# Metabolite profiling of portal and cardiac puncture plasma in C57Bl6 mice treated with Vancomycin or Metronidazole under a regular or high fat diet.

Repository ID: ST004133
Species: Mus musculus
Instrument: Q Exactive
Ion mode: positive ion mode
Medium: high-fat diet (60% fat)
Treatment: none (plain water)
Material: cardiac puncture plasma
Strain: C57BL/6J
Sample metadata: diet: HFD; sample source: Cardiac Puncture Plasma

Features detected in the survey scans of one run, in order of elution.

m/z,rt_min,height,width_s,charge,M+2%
79.021,3.31,3.3e5,1,-,-
630.171,3.32,1.8e5,10,-,-
74.351,3.32,4.1e5,3,-,-
615.180,3.33,4.1e5,9,-,-
655.152,3.33,2.1e5,12,-,-
666.170,3.33,1.8e5,7,-,-
74.351,3.34,4.5e5,2,-,-
657.198,3.34,6.0e5,9,1,10
619.158,3.34,3.6e5,9,-,-
146.979,3.35,2.7e5,11,-,-
678.169,3.35,2.0e5,9,1,-
649.169,3.36,3.0e5,7,-,-
632.166,3.36,2.6e6,13,1,11
652.148,3.36,2.2e6,12,1,-
668.142,3.36,1.9e6,14,1,23
614.176,3.36,1.3e6,9,-,-
685.168,3.36,1.0e6,16,1,39
199.143,3.36,9.8e5,15,-,-
667.179,3.36,8.7e5,12,1,-
684.137,3.36,6.6e5,8,1,33
700.132,3.36,6.4e5,9,1,31
631.157,3.36,6.4e5,13,-,-
74.351,3.36,5.4e5,4,-,-
611.245,3.36,5.1e5,9,1,-
665.164,3.36,5.0e5,8,-,-
654.126,3.36,3.8e5,10,1,49
79.021,3.36,3.2e5,5,-,-
570.454,3.36,2.5e5,29,-,-
682.120,3.36,2.1e5,19,-,-
74.463,3.36,1.9e5,11,-,-
627.240,3.36,1.7e5,9,1,-
683.126,3.36,1.7e5,8,-,-
648.161,3.36,2.4e5,9,-,-
654.147,3.40,5.2e5,12,-,-
774.213,3.40,4.8e5,9,1,13
114.091,3.41,4.9e5,7,1,-
144.981,3.43,4.6e5,10,-,-
79.021,3.43,3.1e5,1,-,-
165.111,3.44,5.0e5,18,-,-
667.135,3.45,2.0e6,14,-,-
697.205,3.46,3.7e5,17,1,-
651.139,3.46,3.7e5,15,-,-
674.129,3.46,2.3e5,11,1,-
666.126,3.46,5.9e5,11,-,-
79.021,3.46,3.8e5,2,-,-
114.091,3.46,5.1e5,10,-,-
702.104,3.46,1.7e5,6,-,-
669.130,3.47,4.8e5,13,-,-
223.987,3.47,3.4e5,54,-,-
74.060,3.47,2.2e5,14,-,-
703.134,3.48,4.8e5,8,1,-
650.131,3.50,3.7e5,7,-,-
705.132,3.50,3.1e5,7,1,19
208.063,3.53,3.3e5,11,-,-
114.054,3.54,2.5e5,14,-,-
132.065,3.55,2.3e5,13,-,-
199.045,3.55,3.0e5,16,-,-
188.066,3.59,9.9e5,16,-,-
211.188,3.59,9.6e5,15,-,-
281.194,3.59,2.2e5,21,-,-
156.039,3.62,3.0e5,17,-,-
211.070,3.62,2.6e5,15,-,-
116.045,3.63,1.8e6,13,1,-
181.032,3.63,3.1e5,11,-,-
231.071,3.64,1.7e6,15,-,-
131.056,3.64,1.9e5,9,-,-
79.021,3.65,4.4e5,16,-,-
131.055,3.65,1.7e5,1,-,-
123.049,3.67,2.6e5,2,-,-
123.060,3.67,2.4e5,8,-,-
338.176,3.67,2.6e5,11,-,-
513.155,3.68,2.2e5,12,-,-
514.151,3.68,2.0e5,12,-,-
308.129,3.68,6.0e5,12,-,-
216.122,3.68,2.3e5,14,-,-
410.177,3.68,2.1e5,11,-,-
409.181,3.68,1.8e5,12,-,-
123.050,3.69,4.1e5,9,-,-
275.104,3.69,2.0e5,16,-,-
309.149,3.71,8.7e5,12,-,-
310.145,3.72,1.6e6,12,1,-
247.091,3.72,9.2e5,17,-,-
292.122,3.72,2.3e5,11,-,-
238.144,3.72,1.8e5,10,-,-
414.118,3.72,9.6e5,12,-,-
413.122,3.72,7.0e5,13,-,-
115.050,3.72,5.8e5,17,-,-
307.133,3.72,2.8e5,12,-,-
226.142,3.72,1.9e5,14,-,-
209.117,3.73,6.2e5,9,-,-
208.098,3.73,4.9e5,11,1,-
726.141,3.73,2.6e5,11,1,-
129.065,3.73,5.4e5,14,-,-
293.119,3.73,4.6e5,12,-,-
210.113,3.74,2.5e6,9,1,-
193.087,3.74,1.8e6,9,1,-
147.076,3.74,5.8e5,14,-,-
192.090,3.74,4.6e5,9,-,-
124.052,3.75,3.2e5,11,-,-
412.125,3.76,2.0e5,12,-,-
369.349,3.77,5.9e5,2,1,-
342.116,3.77,2.8e5,9,-,-
313.089,3.78,1.6e6,10,-,-
209.137,3.78,8.9e5,15,1,-
130.049,3.78,7.3e5,14,-,-
312.093,3.78,2.0e5,10,-,-
157.066,3.78,1.9e5,8,-,-
248.111,3.79,3.9e5,15,-,-
250.986,3.79,3.2e5,54,-,-
123.050,3.79,2.8e5,5,-,-
158.080,3.79,1.8e5,10,-,-
185.127,3.79,4.4e5,12,-,-
199.107,3.79,2.2e5,12,-,-
154.043,3.80,3.4e5,11,-,-
132.065,3.82,2.2e5,11,-,-
173.077,3.82,1.7e5,14,-,-
162.075,3.83,2.2e5,14,-,-
614.479,3.83,3.2e5,19,-,-
303.124,3.84,1.8e5,16,-,-
168.122,3.86,8.0e5,15,-,-
89.059,3.86,2.8e5,18,-,-
302.121,3.87,1.2e6,17,-,-
230.101,3.87,4.5e5,12,1,-
175.086,3.88,7.0e5,10,-,-
212.091,3.91,2.1e5,16,-,-
347.121,3.91,1.7e5,17,-,-
86.060,3.92,1.9e5,8,-,-
600.464,3.94,2.2e5,22,-,-
498.285,3.98,8.2e5,13,1,5
481.278,3.98,2.3e5,12,-,-
139.049,3.99,1.9e6,10,-,-
480.275,4.00,7.7e5,12,-,-
755.553,4.00,3.3e5,11,-,-
121.039,4.02,7.9e5,9,-,-
146.059,4.02,6.9e5,9,1,-
107.052,4.04,1.8e5,11,-,-
267.178,4.04,6.1e5,14,-,-
284.205,4.04,2.5e5,13,1,-
250.092,4.05,1.8e6,12,-,-
86.096,4.06,2.0e5,1,-,-
717.194,4.07,1.8e5,6,-,-
179.047,4.08,2.4e5,10,-,-
251.095,4.08,2.1e5,12,-,-
147.050,4.09,2.3e5,13,-,-
672.521,4.09,1.7e5,9,-,-
130.158,4.10,7.5e5,10,-,-
202.106,4.10,2.2e5,11,-,-
133.055,4.10,2.0e5,2,-,-
130.049,4.10,9.8e5,10,1,-
679.120,4.10,1.9e5,6,-,-
219.075,4.11,3.4e5,17,-,-
225.158,4.11,4.3e5,7,1,-
342.246,4.11,2.9e5,11,-,-
194.047,4.12,1.0e6,8,1,-
74.096,4.12,9.3e5,31,-,-
123.080,4.12,1.8e5,10,-,-
136.042,4.12,1.8e5,6,-,-
187.095,4.12,1.8e5,10,-,-
214.179,4.12,7.3e5,7,-,-
189.061,4.12,4.8e5,13,-,-
146.055,4.12,4.7e5,8,-,-
203.076,4.12,3.9e5,8,-,-
183.075,4.12,2.1e5,9,-,-
232.189,4.12,3.8e5,7,1,-
178.052,4.12,3.0e5,5,-,-
478.792,4.13,4.4e5,7,-,-
658.505,4.13,4.3e5,9,1,-
147.075,4.13,3.9e5,8,-,-
178.118,4.13,2.1e5,6,-,-
616.171,4.13,1.3e6,9,1,10
669.175,4.13,1.1e6,8,1,31
188.073,4.13,6.8e5,10,1,-
717.158,4.13,5.2e5,5,1,35
190.106,4.13,4.5e5,9,-,-
134.057,4.13,4.1e5,6,-,-
664.156,4.13,3.9e5,5,1,-
104.045,4.13,3.3e5,10,-,-
231.071,4.13,3.3e5,9,-,-
91.058,4.13,3.2e5,6,-,-
697.205,4.13,3.0e5,7,1,-
188.066,4.13,2.4e5,10,-,-
228.194,4.13,2.4e5,11,-,-
652.148,4.13,2.3e5,8,1,15
700.131,4.13,2.1e5,4,1,34
327.137,4.13,1.8e5,8,-,-
128.045,4.14,3.3e5,7,-,-
283.173,4.14,2.6e5,55,-,-
213.051,4.14,2.3e5,9,-,-
474.840,4.14,3.6e5,9,-,-
177.075,4.14,1.8e5,8,-,-
134.063,4.15,2.4e6,6,1,-
116.046,4.15,2.4e5,6,-,-
155.042,4.15,3.9e5,6,-,-
195.085,4.15,1.9e5,7,-,-
171.050,4.15,1.8e5,7,-,-
505.864,4.16,4.0e5,9,-,-
480.833,4.16,3.0e5,9,-,-
482.787,4.16,1.3e6,6,-,-
194.065,4.16,1.1e6,9,-,-
476.838,4.16,9.6e5,9,-,-
478.836,4.16,8.8e5,9,-,-
162.054,4.16,3.7e5,9,-,-
114.066,4.16,1.7e5,13,-,-
480.789,4.16,1.3e6,6,-,-
267.057,4.16,1.2e6,7,1,-
484.785,4.16,4.0e5,7,-,-
287.108,4.16,3.8e5,8,-,-
73.039,4.16,2.7e5,6,-,-
510.203,4.16,2.5e5,5,1,-
218.064,4.16,2.1e5,10,-,-
177.038,4.17,4.5e5,9,-,-
85.039,4.17,2.2e5,14,-,-
204.085,4.17,6.1e5,13,-,-
503.865,4.17,3.7e5,9,-,-
133.056,4.17,3.1e5,3,-,-
644.489,4.17,2.8e5,9,-,-
441.327,4.18,1.9e5,10,-,-
282.152,4.18,3.4e5,9,-,-
470.348,4.18,1.7e5,10,-,-
442.057,4.19,3.8e5,44,-,-
144.065,4.19,3.6e5,15,-,-
74.096,4.20,1.1e6,5,-,-
389.053,4.20,1.9e5,43,-,-
159.028,4.20,9.3e5,10,-,-
310.183,4.20,1.8e5,9,-,-
158.080,4.21,4.9e5,7,1,-
133.085,4.22,2.7e5,15,-,-
271.090,4.22,2.8e5,10,-,-
180.101,4.22,2.0e5,7,-,-
212.148,4.24,4.7e5,11,-,-
85.028,4.24,4.2e5,21,-,-
715.057,4.24,1.5e6,44,-,-
217.103,4.24,7.3e5,10,1,-
501.051,4.24,5.3e5,43,-,-
374.090,4.24,3.0e5,7,-,-
196.125,4.25,6.3e5,12,-,-
714.058,4.25,2.1e5,33,-,-
285.045,4.26,6.0e5,48,-,-
497.057,4.27,5.3e5,42,-,-
393.048,4.27,4.2e5,43,-,-
166.049,4.27,4.1e5,9,1,-
283.048,4.27,3.9e5,45,-,-
503.048,4.27,2.7e5,43,-,-
298.094,4.27,2.6e5,8,1,-
286.101,4.27,2.0e5,11,-,-
248.093,4.27,1.9e5,8,-,-
209.054,4.27,1.9e6,12,1,-
713.060,4.27,1.8e6,47,-,-
338.047,4.27,1.8e6,48,-,-
340.044,4.27,1.4e6,47,-,-
446.051,4.27,1.1e6,44,-,-
444.054,4.27,9.5e5,44,-,-
336.050,4.27,8.9e5,49,-,-
717.054,4.27,8.3e5,44,-,-
155.044,4.27,7.2e5,10,-,-
499.054,4.27,7.1e5,43,-,-
448.048,4.27,6.6e5,44,-,-
184.059,4.27,6.3e5,13,-,-
177.042,4.27,6.1e5,47,-,-
342.042,4.27,5.9e5,47,-,-
179.040,4.27,5.6e5,48,-,-
202.070,4.27,5.6e5,15,1,-
179.044,4.27,5.2e5,12,-,-
391.050,4.27,4.3e5,44,-,-
719.052,4.27,3.6e5,44,-,-
216.122,4.27,1.8e5,14,-,-
553.056,4.28,1.8e5,28,-,-
186.075,4.29,4.3e5,11,1,-
181.036,4.29,1.9e5,33,-,-
554.053,4.29,1.8e5,28,-,-
709.066,4.30,7.9e5,46,-,-
395.045,4.30,2.0e5,44,-,-
711.063,4.30,1.6e6,46,-,-
287.042,4.30,4.1e5,33,-,-
450.045,4.30,2.6e5,45,-,-
707.069,4.30,2.2e5,45,-,-
495.060,4.30,1.9e5,42,-,-
173.066,4.34,7.6e5,2,-,-
286.074,4.34,9.6e5,9,1,3
154.060,4.34,4.1e5,11,-,-
138.054,4.35,5.3e5,10,1,-
712.061,4.35,1.9e5,30,-,-
168.065,4.36,1.9e5,11,-,-
118.085,4.36,3.5e5,5,-,-
222.147,4.37,2.0e5,7,1,-
463.339,4.39,1.9e5,10,-,-
173.066,4.40,2.9e6,5,1,2
702.530,4.40,2.5e5,10,-,-
113.034,4.40,1.9e5,7,-,-
150.090,4.40,1.7e5,5,-,-
285.080,4.40,4.0e5,11,1,-
130.060,4.41,9.8e5,4,1,-
153.040,4.41,7.2e5,9,1,-
302.068,4.41,7.9e5,13,1,3
253.163,4.41,5.2e5,7,1,-
93.036,4.41,4.4e5,1,-,-
83.060,4.41,3.2e5,7,-,-
270.189,4.41,2.3e5,7,1,-
552.057,4.41,2.1e5,28,-,-
301.072,4.41,1.9e5,11,-,-
121.071,4.42,4.4e5,1,-,-
93.036,4.44,1.7e6,1,-,-
328.230,4.44,3.4e5,8,1,-
688.514,4.44,1.7e5,12,-,-
93.036,4.46,2.1e6,2,-,-
102.066,4.46,1.3e6,6,-,-
121.071,4.47,1.3e6,6,1,-
93.036,4.47,2.1e6,3,1,5
474.203,4.47,4.9e5,4,1,-
274.120,4.47,3.3e5,7,1,-
139.049,4.48,2.8e6,2,-,-
214.154,4.48,2.4e5,4,-,-
280.091,4.49,1.8e5,4,-,-
83.060,4.50,4.3e5,5,-,-
386.272,4.51,2.4e5,10,1,-
74.096,4.53,2.1e6,17,-,-
550.625,4.53,2.2e5,3,1,11
83.060,4.53,5.7e5,2,-,-
301.072,4.53,2.1e5,11,-,-
302.068,4.54,9.0e5,11,-,-
514.374,4.54,1.7e5,8,-,-
176.054,4.55,1.1e6,2,-,-
83.060,4.55,5.9e5,1,-,-
182.080,4.56,1.7e5,5,-,-
83.060,4.57,6.1e5,2,-,-
144.981,4.57,4.0e5,24,1,-
162.054,4.57,2.4e5,6,-,-
140.106,4.58,5.3e5,30,1,-
180.064,4.58,1.6e6,6,-,-
127.038,4.58,4.6e5,9,-,-
146.979,4.58,2.1e5,24,-,-
176.054,4.59,1.6e6,5,1,-
220.018,4.59,8.0e5,8,1,36
134.044,4.59,7.4e5,6,1,-
158.044,4.59,6.8e5,6,-,-
655.311,4.59,2.9e5,3,1,-
214.025,4.59,2.1e5,6,-,-
485.353,4.59,1.7e5,9,2,-
233.040,4.60,2.3e5,8,-,-
102.127,4.60,5.1e5,12,-,-
130.049,4.61,1.3e6,11,-,-
83.060,4.61,7.1e5,2,-,-
172.059,4.62,3.0e5,8,-,-
228.106,4.62,1.9e5,7,-,-
190.070,4.62,1.3e6,8,-,-
180.086,4.62,9.0e5,10,-,-
83.060,4.62,8.0e5,4,-,-
85.028,4.62,6.3e5,12,-,-
127.038,4.62,5.2e5,5,1,-
276.072,4.62,3.5e5,7,-,-
203.051,4.62,2.0e5,9,-,-
706.145,4.62,1.7e5,4,-,-
332.328,4.63,9.9e5,8,-,-
210.096,4.63,2.4e5,7,-,-
122.096,4.63,2.2e5,10,-,-
131.162,4.63,2.5e5,14,-,-
198.096,4.64,1.5e6,9,1,-
145.049,4.64,6.4e5,13,-,-
163.059,4.64,3.8e5,12,-,-
262.072,4.64,3.0e5,10,1,-
333.332,4.64,2.8e5,5,-,-
304.297,4.65,1.6e6,7,1,3
102.127,4.65,6.4e5,2,-,-
285.088,4.65,4.7e5,9,1,-
118.049,4.65,3.8e5,5,-,-
261.088,4.65,3.6e5,28,-,-
97.028,4.65,2.8e5,11,-,-
137.045,4.65,2.2e5,5,-,-
76.039,4.65,2.8e5,5,-,-
368.422,4.65,1.8e5,8,1,-
81.017,4.65,4.7e5,1,-,-
162.075,4.65,4.5e5,11,-,-
536.262,4.65,2.3e5,2,1,-
130.158,4.66,3.0e6,15,-,-
74.096,4.66,2.3e6,2,-,-
186.221,4.66,4.1e5,7,-,-
228.267,4.66,2.3e5,8,1,-
261.129,4.66,2.2e5,10,-,-
262.178,4.66,5.5e5,15,1,-
531.307,4.67,2.3e6,4,1,-
514.280,4.67,1.4e6,4,1,-
515.312,4.67,4.8e5,3,1,-
522.282,4.67,3.1e5,2,-,-
538.277,4.68,9.6e5,4,1,-
154.016,4.68,3.9e5,2,-,-
478.259,4.68,2.8e5,2,1,-
361.271,4.68,2.7e5,2,-,-
497.300,4.68,2.1e5,3,-,-
126.021,4.69,2.0e6,2,-,-
168.031,4.69,1.3e6,2,-,-
337.271,4.69,6.2e5,3,-,-
339.286,4.69,4.7e5,2,1,-
385.271,4.69,2.8e5,3,-,-
198.042,4.69,2.6e5,2,-,-
282.277,4.69,6.2e5,2,1,-
240.150,4.69,2.4e5,4,-,-
310.308,4.69,1.9e5,1,-,-
180.031,4.70,4.0e5,3,-,-
594.308,4.71,9.4e5,2,-,-
157.027,4.71,1.2e6,2,-,-
